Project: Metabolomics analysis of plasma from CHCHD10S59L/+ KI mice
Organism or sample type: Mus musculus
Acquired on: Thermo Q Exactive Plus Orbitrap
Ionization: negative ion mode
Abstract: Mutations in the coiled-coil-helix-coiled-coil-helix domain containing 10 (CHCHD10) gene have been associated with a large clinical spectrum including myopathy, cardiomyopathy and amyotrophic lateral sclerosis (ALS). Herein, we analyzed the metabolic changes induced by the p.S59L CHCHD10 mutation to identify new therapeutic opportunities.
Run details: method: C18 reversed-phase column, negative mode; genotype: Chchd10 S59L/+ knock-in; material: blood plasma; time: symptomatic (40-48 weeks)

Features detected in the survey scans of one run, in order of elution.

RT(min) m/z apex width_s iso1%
9.74 345.055 9.0e5 7 14
9.74 175.097 2.4e5 13 -
9.74 318.204 2.8e5 4 -
9.74 109.028 2.1e5 3 -
9.74 179.034 1.9e5 4 -
9.74 107.049 1.8e5 3 -
9.75 258.135 1.1e6 3 15
9.76 299.162 4.7e5 9 20
9.76 254.995 3.4e5 5 -
9.77 353.209 8.6e5 3 25
9.78 107.049 2.1e5 5 -
9.78 254.101 8.4e5 5 11
9.78 109.028 3.2e5 13 -
9.79 213.074 2.4e5 9 -
9.79 226.145 3.1e5 3 -
9.80 255.124 9.0e5 4 -
9.80 189.113 2.3e5 5 -
9.80 271.117 5.7e5 5 -
9.80 118.926 3.2e5 5 -
9.81 239.090 1.2e6 4 11
9.81 162.055 3.2e5 3 -
9.81 259.119 6.5e5 4 15
9.81 165.978 3.0e5 14 -
9.81 307.078 3.0e5 4 22
9.81 301.061 2.7e5 3 -
9.81 339.104 2.2e5 4 -
9.81 145.050 8.6e5 54 -
9.81 203.128 6.3e5 4 -
9.82 525.228 3.3e5 2 35
9.82 400.209 3.5e5 4 -
9.83 373.190 1.0e6 3 25
9.83 295.167 4.7e5 3 17
9.83 280.117 3.0e5 3 -
9.84 451.207 2.6e5 4 29
9.84 117.018 2.0e5 70 -
9.84 118.926 3.5e5 2 -
9.85 152.034 2.9e5 4 -
9.85 460.213 9.8e5 4 27
9.85 252.070 3.9e5 3 -
9.85 211.097 8.9e5 4 13
9.85 265.106 7.6e5 4 14
9.86 336.143 3.4e5 3 15
9.86 194.045 2.9e5 3 -
9.86 331.180 2.1e5 3 23
9.86 433.115 3.0e5 4 26
9.87 381.107 2.2e5 3 24
9.88 372.193 4.4e5 3 -
9.88 426.204 4.7e5 3 27
9.88 118.926 3.2e5 2 -
9.89 253.051 1.1e6 3 16
9.89 173.118 6.8e5 4 12
9.89 494.303 2.8e5 3 24
9.90 387.251 8.3e5 4 19
9.90 337.214 5.4e5 3 23
9.90 227.129 3.6e5 4 15
9.90 473.197 1.9e5 4 39
9.90 444.087 1.9e5 4 -
9.91 376.099 5.8e5 4 15
9.91 134.060 5.5e5 4 9
9.91 178.050 5.0e5 3 -
9.91 196.134 4.2e5 5 -
9.91 460.319 3.6e5 3 26
9.91 340.050 2.6e5 4 -
9.91 370.083 2.1e5 4 -
9.92 114.933 5.8e5 14 -
9.93 297.135 3.6e5 5 21
9.93 118.926 3.5e5 4 -
9.93 200.129 2.3e5 4 -
9.93 417.261 6.5e5 15 -
9.94 472.183 2.1e5 5 -
9.94 386.239 9.2e5 7 10
9.94 399.250 3.2e5 4 23
9.94 407.232 1.8e5 6 -
9.95 471.181 5.6e5 7 -
9.95 215.092 3.0e5 7 -
9.95 245.103 4.4e5 4 19
9.95 375.206 4.1e5 7 -
9.95 339.229 3.3e5 7 -
9.95 575.419 3.0e5 3 34
9.95 367.186 2.3e5 3 -
9.95 296.148 2.1e5 4 -
9.96 443.288 3.9e5 11 -
9.96 155.070 2.4e5 3 -
9.96 433.114 2.1e5 4 -
9.96 331.130 2.0e5 4 -
9.96 185.081 1.1e6 3 11
9.96 255.114 4.3e5 4 -
9.96 280.117 4.2e5 3 13
9.96 168.139 3.3e5 6 -
9.96 245.139 1.9e5 4 -
9.97 341.209 6.2e5 3 -
9.97 253.070 4.8e5 3 14
9.97 153.055 2.9e5 3 -
9.97 167.107 1.9e5 4 -
9.97 425.228 3.0e5 3 28
9.98 118.926 3.4e5 10 -
9.98 257.140 3.7e5 7 -
9.98 375.167 7.5e5 4 18
9.98 343.224 3.2e5 3 18
9.99 273.154 5.6e5 8 -
9.99 340.138 4.5e5 8 -
10.00 258.171 1.9e5 3 -
10.01 273.171 3.6e5 6 18
10.01 395.256 8.5e5 3 26
10.02 333.183 9.9e5 3 20
10.02 225.113 8.4e5 4 15
10.03 360.240 4.1e5 4 -
10.03 282.171 2.2e5 4 -
10.04 231.124 4.1e5 7 -
10.04 419.277 3.6e5 4 19
10.06 236.127 4.1e5 3 -
10.06 314.071 3.2e5 3 16
10.06 350.120 8.2e5 3 20
10.06 134.060 4.9e5 3 -
10.06 272.104 2.6e5 3 -
10.06 197.118 2.4e5 3 -
10.07 178.050 6.4e5 4 -
10.07 344.103 3.2e5 3 -
10.07 446.303 2.4e5 4 -
10.07 418.108 2.4e5 4 20
10.07 412.091 2.0e5 3 -
10.07 298.098 1.9e5 3 31
10.07 193.035 4.8e5 4 -
10.07 475.183 2.4e5 3 23
10.07 662.430 2.1e5 3 52
10.08 199.097 4.7e5 4 10
10.08 373.187 2.9e5 3 24
10.08 335.024 2.1e5 6 -
10.08 278.104 1.9e5 3 -
10.08 169.086 1.8e5 4 -
10.08 325.177 1.8e5 5 -
10.09 227.090 7.4e5 3 -
10.09 275.151 5.8e5 5 -
10.09 401.157 2.1e5 3 -
10.09 276.161 2.0e5 3 -
10.10 245.103 4.8e5 4 15
10.10 160.105 2.2e5 4 -
10.10 173.118 2.0e5 4 -
10.12 441.170 1.0e6 4 28
10.12 285.135 7.7e5 3 16
10.12 309.219 3.2e5 3 16
10.12 391.191 2.3e5 4 -
10.12 372.214 2.2e5 4 16
10.12 423.213 1.9e5 3 -
10.12 462.229 2.1e5 9 -
10.12 286.166 1.9e5 4 -
10.13 257.140 5.6e5 4 -
10.13 259.119 4.7e5 4 12
10.13 229.108 2.5e5 4 -
10.13 270.172 3.7e5 4 15
10.14 623.419 6.9e5 3 41
10.15 118.926 3.2e5 3 -
10.15 316.213 2.2e5 4 -
10.15 251.129 2.0e5 3 -
10.15 282.171 4.1e5 3 17
10.16 102.956 6.4e5 51 -
10.16 357.240 2.7e5 7 24
10.16 428.227 2.4e5 5 18
10.17 185.081 2.1e5 7 -
10.19 311.151 2.0e5 4 -
10.19 221.058 2.5e5 4 -
10.19 332.151 2.5e5 5 29
10.19 466.222 2.0e5 4 31
10.19 321.183 1.9e5 3 32
10.20 397.235 1.9e5 3 30
10.20 325.214 8.3e5 4 17
10.20 118.926 3.6e5 2 -
10.21 241.108 6.4e5 4 -
10.21 589.434 5.4e5 3 39
10.21 211.097 2.6e5 5 -
10.22 291.122 5.4e5 4 -
10.23 310.931 6.9e5 35 8
10.23 245.140 6.2e5 4 13
10.23 239.090 3.5e5 3 -
10.23 259.155 2.4e5 4 -
10.24 512.205 2.6e5 4 -
10.24 227.129 4.6e5 6 19
10.25 288.161 4.4e5 3 -
10.25 285.135 6.5e5 3 14
10.26 273.171 1.8e5 4 -
10.26 269.046 2.9e5 4 21
10.27 100.932 3.0e5 4 -
10.27 118.926 3.9e5 2 -
10.27 257.159 2.2e5 37 -
10.28 284.104 6.2e5 3 16
10.28 295.117 3.3e5 3 -
10.28 132.941 2.2e5 8 -
10.28 326.071 7.6e5 3 17
10.28 139.112 5.5e5 3 -
10.28 430.108 5.1e5 4 21
10.28 313.120 4.9e5 4 -
10.28 450.248 4.6e5 2 32
10.28 313.178 4.2e5 8 19
10.28 423.212 4.2e5 4 32
10.28 310.098 4.0e5 3 -
10.28 100.925 2.8e5 38 -
10.28 323.021 2.3e5 3 -
10.28 371.068 2.0e5 3 -
10.28 447.198 1.8e5 2 -
10.28 466.213 1.8e5 2 -
10.29 309.219 1.1e6 3 19
10.29 248.127 7.0e5 3 14
10.29 183.102 6.9e5 4 9
10.29 285.066 6.4e5 4 13
10.29 475.280 6.1e5 2 26
10.29 356.103 6.0e5 3 21
10.29 372.214 4.0e5 4 -
10.29 424.091 3.7e5 3 16
10.29 536.371 2.7e5 2 -
10.29 262.122 1.9e5 3 -
10.29 366.063 1.9e5 2 -
10.29 543.267 1.8e5 2 -
10.29 427.058 1.7e5 4 -
10.29 359.071 5.2e5 4 13
10.29 425.217 2.4e5 3 -
10.29 281.054 1.8e5 3 -
10.30 472.230 4.4e5 2 30
10.30 353.054 3.4e5 4 -
10.30 118.926 3.4e5 2 -
10.30 498.095 1.9e5 3 -
10.31 258.171 2.6e5 4 -
10.31 413.266 4.8e5 5 24
10.32 419.186 3.7e5 4 20
10.32 321.182 2.3e5 3 -
10.32 134.864 1.8e5 34 -
10.32 507.231 1.8e5 2 31
10.33 231.124 1.2e6 8 -
10.33 339.229 2.4e5 4 -
10.33 128.034 2.3e5 15 -
10.33 439.243 6.9e5 4 21
10.33 241.106 4.1e5 3 -
10.34 253.145 2.9e5 4 -
10.35 460.319 4.4e5 4 30
10.35 291.122 5.8e5 4 -
10.35 425.266 2.5e5 3 -
10.36 257.140 4.5e5 4 16
10.36 118.926 3.4e5 5 -
10.36 389.182 2.3e5 6 -
10.36 440.277 4.6e5 4 -
10.36 166.087 3.3e5 3 -
10.37 373.056 3.2e5 4 -
10.37 325.156 2.7e5 3 -
10.37 671.185 2.3e5 3 31
10.37 609.214 4.4e5 2 -
10.37 531.197 4.2e5 3 31
10.37 497.075 3.9e5 4 -
10.37 351.071 3.8e5 5 -
10.37 271.156 3.4e5 7 18
10.37 433.030 2.3e5 3 -
10.37 283.083 2.2e5 4 -
10.37 325.050 2.0e5 2 -
10.37 557.200 1.9e5 3 -
10.38 423.071 1.1e6 4 19
10.38 473.239 1.0e6 3 25
10.38 226.122 5.0e5 3 -
10.38 355.083 3.3e5 3 -
10.38 419.058 2.4e5 3 -
10.38 603.197 2.3e5 2 -
10.38 447.046 2.1e5 2 -
10.38 343.213 1.9e5 12 -
10.38 491.058 6.4e5 4 20
10.38 309.086 2.9e5 3 -
10.38 385.224 2.4e5 10 -
10.38 443.187 1.9e5 3 -
10.38 182.118 1.8e5 3 -
10.39 367.224 5.2e5 3 18
10.39 405.207 4.6e5 3 -
10.39 167.032 2.8e5 19 -
10.39 185.118 1.2e6 3 15
10.39 496.100 4.5e5 3 23
10.39 157.086 3.5e5 3 -
10.39 324.143 2.8e5 5 -
10.40 242.140 5.3e5 16 14
10.40 519.239 3.6e5 3 34
10.40 377.074 1.9e5 4 -
10.40 401.266 5.4e5 4 21
10.40 441.043 2.0e5 3 -
10.40 433.293 7.9e5 4 25
10.40 487.213 2.6e5 4 -
10.40 363.105 1.8e5 5 -
10.41 273.135 6.5e5 4 20
10.41 207.012 5.7e5 13 14
10.41 244.119 1.9e5 4 -
10.41 273.171 2.6e5 4 -
10.41 259.055 1.8e5 2 -
10.42 363.019 2.5e5 6 30
10.43 242.176 3.9e5 3 12
10.43 141.091 2.7e5 3 -
10.43 254.140 2.1e5 4 -
10.44 157.011 3.4e5 140 -
10.44 414.097 4.5e5 4 28
10.45 255.122 6.4e5 4 14
10.45 259.119 4.9e5 4 13
10.45 245.140 9.9e5 3 13
10.45 323.109 2.3e5 4 -
10.46 268.117 5.1e5 3 13
10.46 158.118 2.1e5 3 -
10.46 118.926 3.1e5 2 -
10.46 296.187 2.1e5 6 -
10.46 173.118 1.9e5 4 -
10.47 153.018 3.4e5 5 -
10.47 609.317 3.0e5 4 32
10.48 385.235 4.8e5 4 25
10.48 299.150 4.7e5 3 17
10.48 211.097 2.1e5 4 -
10.48 239.048 1.8e5 3 -
10.48 118.926 3.4e5 1 -
10.48 485.197 2.9e5 4 36
10.48 365.197 2.9e5 5 -
10.48 285.219 2.5e5 3 20
10.49 389.222 2.7e5 4 23
10.49 104.953 2.2e5 9 -
10.49 313.120 2.9e5 3 18
10.49 397.188 2.3e5 3 -
10.50 475.204 6.9e5 3 23
10.50 469.187 2.1e5 3 -
10.50 253.099 1.9e5 3 -
10.50 118.926 3.2e5 2 -
10.51 359.256 2.7e5 4 21
10.51 494.303 2.6e5 3 38
10.51 239.078 2.1e5 16 -
10.51 543.192 1.9e5 3 34
10.51 375.206 1.8e5 2 -
10.52 197.118 4.8e5 5 13
10.52 289.166 3.0e5 3 -
10.52 261.171 7.9e5 3 17
10.52 301.039 2.3e5 4 -
10.53 335.172 2.2e5 4 -
10.53 239.090 1.8e5 4 -
10.54 214.145 3.7e5 3 18
10.54 411.251 3.4e5 8 26
10.54 548.371 3.3e5 5 -
10.54 153.018 2.7e5 2 -
10.54 266.989 2.3e5 3 -
10.54 497.197 1.9e5 3 -
10.54 360.240 2.0e5 3 -
10.55 296.148 1.1e6 4 14
10.55 364.136 2.9e5 3 19
10.55 118.926 3.6e5 2 -
10.55 411.158 3.3e5 2 29
10.56 179.107 3.8e5 3 -
10.56 325.166 1.9e5 6 -
10.56 257.140 4.0e5 8 18
10.58 214.108 2.9e5 8 -
10.58 613.320 2.3e5 8 -
10.58 217.017 1.0e6 6 -
10.58 159.102 6.4e5 11 -
10.58 526.351 3.2e5 4 40
10.58 271.156 2.9e5 5 -
10.58 217.048 2.5e5 2 -
10.58 301.123 2.3e5 4 -
10.58 552.403 2.1e5 1 -
10.58 225.132 2.0e5 5 -
10.59 413.266 9.5e5 4 23
10.59 441.171 8.6e5 3 40
10.59 128.949 7.0e5 6 -
10.59 273.135 4.9e5 4 -
10.59 305.137 4.1e5 4 -
10.59 110.975 3.9e5 4 -
10.59 153.018 3.7e5 5 -
10.59 457.190 3.2e5 5 -
10.59 134.864 2.7e5 3 -
10.59 473.303 2.5e5 2 -
10.59 122.024 1.8e5 1 -
10.59 183.102 1.7e5 4 -
10.59 132.922 8.6e5 91 -
10.59 612.316 7.3e5 8 -
10.59 384.936 5.8e5 23 -
10.59 118.926 4.1e5 2 -
10.59 453.191 3.6e5 4 -
10.59 100.925 3.6e5 9 -
10.59 169.086 3.0e5 3 -
10.59 246.887 2.7e5 7 -
10.59 366.241 2.6e5 4 -
10.59 277.068 2.1e5 3 -
10.59 383.208 1.9e5 38 -
10.59 483.345 1.8e5 3 -
10.60 503.214 3.7e5 2 -
10.60 415.282 3.0e5 4 -
10.60 259.119 2.9e5 2 -
10.60 185.081 2.8e5 2 -
10.60 126.904 2.5e5 5 -
10.60 227.090 2.2e5 5 -
10.60 750.308 2.2e5 4 -
10.60 101.060 2.1e5 1 -
10.60 362.212 1.2e6 3 10
10.60 100.932 5.7e5 2 -
10.60 589.390 5.7e5 4 45
10.60 452.924 3.3e5 11 -
10.60 225.113 3.1e5 3 -
10.61 61.987 4.4e5 7 -
10.61 132.867 2.8e5 18 -
10.61 117.918 9.4e5 45 -
10.61 114.933 7.9e5 42 -
10.61 682.320 4.8e5 4 -
10.61 118.926 4.3e5 3 -
10.61 403.198 2.9e5 6 -
10.61 327.193 2.6e5 8 -
10.61 114.989 2.2e5 14 -
10.61 341.198 1.8e5 7 -
